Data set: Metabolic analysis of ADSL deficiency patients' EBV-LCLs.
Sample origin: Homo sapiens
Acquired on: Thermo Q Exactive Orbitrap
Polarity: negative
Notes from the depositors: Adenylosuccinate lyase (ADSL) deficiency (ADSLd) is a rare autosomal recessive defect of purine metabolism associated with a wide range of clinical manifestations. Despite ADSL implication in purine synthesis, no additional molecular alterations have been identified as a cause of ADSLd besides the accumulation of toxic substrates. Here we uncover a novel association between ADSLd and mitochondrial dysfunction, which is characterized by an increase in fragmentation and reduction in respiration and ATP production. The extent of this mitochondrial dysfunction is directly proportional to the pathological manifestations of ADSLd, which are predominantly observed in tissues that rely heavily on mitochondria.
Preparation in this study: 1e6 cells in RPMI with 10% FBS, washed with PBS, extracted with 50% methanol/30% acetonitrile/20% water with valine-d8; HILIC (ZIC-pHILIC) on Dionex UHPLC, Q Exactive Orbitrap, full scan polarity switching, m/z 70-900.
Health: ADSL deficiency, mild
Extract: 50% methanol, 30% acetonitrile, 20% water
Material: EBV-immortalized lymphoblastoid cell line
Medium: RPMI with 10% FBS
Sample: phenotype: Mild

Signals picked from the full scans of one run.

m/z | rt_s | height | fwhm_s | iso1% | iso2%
73.030 | 991 | 3.6e5 | 10 | - | -
224.763 | 991 | 1.3e5 | 18 | - | -
132.868 | 991 | 6.5e4 | 50 | - | -
87.009 | 993 | 2.8e5 | 13 | - | -
129.092 | 994 | 5.2e5 | 15 | - | -
80.917 | 994 | 2.9e5 | 9 | - | -
115.040 | 995 | 4.0e5 | 18 | - | -
85.030 | 995 | 2.7e5 | 19 | - | -
75.009 | 996 | 1.9e5 | 99 | - | -
123.946 | 999 | 2.5e5 | 5 | - | -
187.906 | 999 | 1.1e5 | 9 | - | -
78.919 | 1000 | 2.8e5 | 32 | - | -
87.009 | 1001 | 2.8e5 | 9 | - | -
125.900 | 1001 | 9.3e4 | 9 | - | -
94.993 | 1004 | 5.8e5 | 37 | - | -
80.917 | 1004 | 3.0e5 | 8 | - | -
219.186 | 1004 | 8.9e4 | 27 | - | -
123.946 | 1005 | 5.3e5 | 6 | - | -
103.920 | 1005 | 5.9e4 | 14 | - | -
129.092 | 1007 | 4.9e5 | 6 | - | -
102.056 | 1008 | 5.7e5 | 6 | - | -
96.977 | 1008 | 2.3e5 | 71 | - | -
80.012 | 1009 | 3.3e5 | 33 | - | -
178.815 | 1009 | 1.9e5 | 6 | - | -
222.765 | 1009 | 1.4e5 | 19 | - | -
180.813 | 1009 | 8.8e4 | 22 | - | -
195.906 | 1013 | 7.1e5 | 5 | - | -
117.929 | 1013 | 5.6e5 | 5 | - | -
99.926 | 1013 | 3.0e5 | 5 | - | -
114.934 | 1013 | 2.5e5 | 5 | - | -
192.911 | 1013 | 2.4e5 | 5 | - | -
196.903 | 1013 | 1.6e5 | 5 | - | -
144.916 | 1013 | 1.5e5 | 5 | - | -
187.906 | 1013 | 1.4e5 | 8 | - | -
118.927 | 1013 | 1.2e5 | 5 | - | -
73.030 | 1014 | 3.9e5 | 13 | - | -
74.994 | 1014 | 1.8e5 | 262 | - | -
105.936 | 1015 | 5.6e5 | 18 | - | -
102.056 | 1015 | 5.6e5 | 17 | - | -
76.970 | 1015 | 1.9e5 | 24 | - | -
125.900 | 1015 | 1.0e5 | 13 | - | -
94.993 | 1018 | 6.3e5 | 23 | - | -
98.025 | 1018 | 3.3e5 | 11 | - | -
85.030 | 1018 | 3.1e5 | 27 | - | -
87.009 | 1018 | 2.8e5 | 15 | - | -
176.817 | 1019 | 1.3e5 | 11 | - | -
220.767 | 1019 | 6.7e4 | 44 | - | -
125.900 | 1020 | 1.1e5 | 8 | - | -
341.869 | 1020 | 5.6e4 | 34 | - | -
129.092 | 1023 | 5.2e5 | 19 | - | -
142.917 | 1024 | 2.0e5 | 50 | - | -
123.946 | 1024 | 1.5e5 | 5 | - | -
255.901 | 1024 | 6.2e4 | 52 | - | -
87.009 | 1027 | 2.8e5 | 149 | - | -
288.887 | 1027 | 8.9e4 | 103 | - | -
219.186 | 1027 | 7.8e4 | 32 | - | -
219.209 | 1027 | 4.8e4 | 17 | - | -
102.056 | 1032 | 5.9e5 | 19 | - | -
99.926 | 1032 | 5.2e5 | 5 | - | -
123.946 | 1032 | 3.4e5 | 6 | - | -
144.916 | 1032 | 1.0e5 | 6 | - | -
115.040 | 1033 | 4.2e5 | 81 | - | -
78.919 | 1034 | 2.7e5 | 11 | - | -
129.092 | 1036 | 5.2e5 | 11 | - | -
308.883 | 1037 | 5.7e4 | 47 | - | -
156.943 | 1038 | 5.7e5 | 200 | - | -
80.917 | 1038 | 3.0e5 | 39 | - | -
172.970 | 1038 | 7.3e4 | 139 | - | -
76.970 | 1040 | 2.1e5 | 99 | - | -
73.030 | 1042 | 3.7e5 | 15 | - | -
99.009 | 1042 | 5.8e4 | 9 | - | -
95.980 | 1045 | 3.3e5 | 8 | - | -
125.900 | 1045 | 1.2e5 | 25 | - | -
116.935 | 1046 | 5.9e4 | 107 | - | -
129.092 | 1048 | 5.1e5 | 13 | - | -
123.946 | 1048 | 1.5e5 | 6 | - | -
80.917 | 1050 | 3.1e5 | 32 | - | -
85.030 | 1050 | 2.7e5 | 15 | - | -
134.961 | 1050 | 2.1e5 | 235 | - | -
125.900 | 1051 | 1.1e5 | 17 | - | -
102.056 | 1052 | 5.2e5 | 6 | - | -
95.980 | 1052 | 3.1e5 | 74 | - | -
94.993 | 1054 | 7.3e5 | 24 | - | -
118.009 | 1054 | 5.9e4 | 72 | - | -
123.946 | 1056 | 1.2e5 | 5 | - | -
114.938 | 1057 | 7.0e4 | 186 | - | -
102.056 | 1059 | 6.1e5 | 6 | - | -
115.004 | 1059 | 6.1e4 | 8 | - | -
129.092 | 1061 | 4.7e5 | 15 | - | -
187.098 | 1061 | 7.4e4 | 300 | - | -
156.943 | 1064 | 6.5e5 | 24 | - | -
102.056 | 1064 | 5.9e5 | 13 | - | -
73.030 | 1064 | 3.9e5 | 10 | - | -
122.994 | 1064 | 6.6e4 | 22 | - | -
94.993 | 1065 | 7.2e5 | 8 | - | -
105.936 | 1066 | 5.1e5 | 11 | - | -
160.849 | 1066 | 7.0e4 | 43 | - | -
606.781 | 1068 | 6.0e4 | 20 | - | -
376.866 | 1068 | 5.6e4 | 15 | - | -
414.848 | 1068 | 4.8e4 | 30 | - | -
